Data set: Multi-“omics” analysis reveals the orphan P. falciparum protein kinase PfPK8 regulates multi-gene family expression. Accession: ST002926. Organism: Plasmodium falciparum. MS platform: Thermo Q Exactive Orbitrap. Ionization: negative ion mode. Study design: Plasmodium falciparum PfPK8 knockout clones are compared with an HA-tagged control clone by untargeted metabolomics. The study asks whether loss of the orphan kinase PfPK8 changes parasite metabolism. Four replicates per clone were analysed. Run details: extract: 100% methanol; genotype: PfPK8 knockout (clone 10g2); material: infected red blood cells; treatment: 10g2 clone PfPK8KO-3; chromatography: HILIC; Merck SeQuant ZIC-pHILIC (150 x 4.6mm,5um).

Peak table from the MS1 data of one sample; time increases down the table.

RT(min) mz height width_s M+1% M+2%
26.40 972.681 5.4e4 5 - -
26.42 746.753 6.1e4 7 - -
26.44 156.943 9.3e4 20 - -
26.44 919.693 5.3e4 7 - -
26.46 112.977 1.9e5 10 - -
26.46 683.769 5.2e4 5 - -
26.47 515.830 5.4e4 10 - -
26.49 462.847 8.1e4 8 - -
26.49 503.824 5.3e4 11 - -
26.51 336.888 1.1e5 11 26 -
26.51 548.818 6.9e4 10 - -
26.52 409.868 8.9e4 9 26 -
26.52 442.853 7.5e4 8 29 -
26.52 311.892 5.7e4 12 - -
26.52 113.000 5.2e4 11 - -
26.54 303.903 1.0e5 12 33 -
26.54 250.921 9.4e4 11 - -
26.54 344.877 9.1e4 12 - -
26.54 364.873 8.7e4 11 - -
26.54 417.856 7.6e4 11 - -
26.54 352.894 5.4e4 11 - -
26.56 397.859 9.6e4 12 - -
26.56 450.842 5.7e4 9 - -
26.56 239.930 5.1e4 13 - -
26.58 408.855 1.2e5 7 - -
26.58 246.930 9.6e4 20 15 18
26.58 355.873 9.4e4 7 - -
26.58 375.869 7.0e4 7 - -
26.59 180.958 8.3e4 22 13 -
26.59 522.806 8.2e4 6 - -
26.59 628.771 7.9e4 7 - -
26.59 500.819 5.8e4 9 - -
26.61 416.842 2.5e5 7 - -
26.61 350.870 2.0e5 7 - -
26.61 456.834 9.7e4 7 - -
26.61 90.971 8.8e4 24 - -
26.61 352.864 7.0e4 6 - -
26.61 405.846 5.2e4 5 - -
26.63 310.878 2.6e5 7 - -
26.63 96.970 1.4e5 68 - -
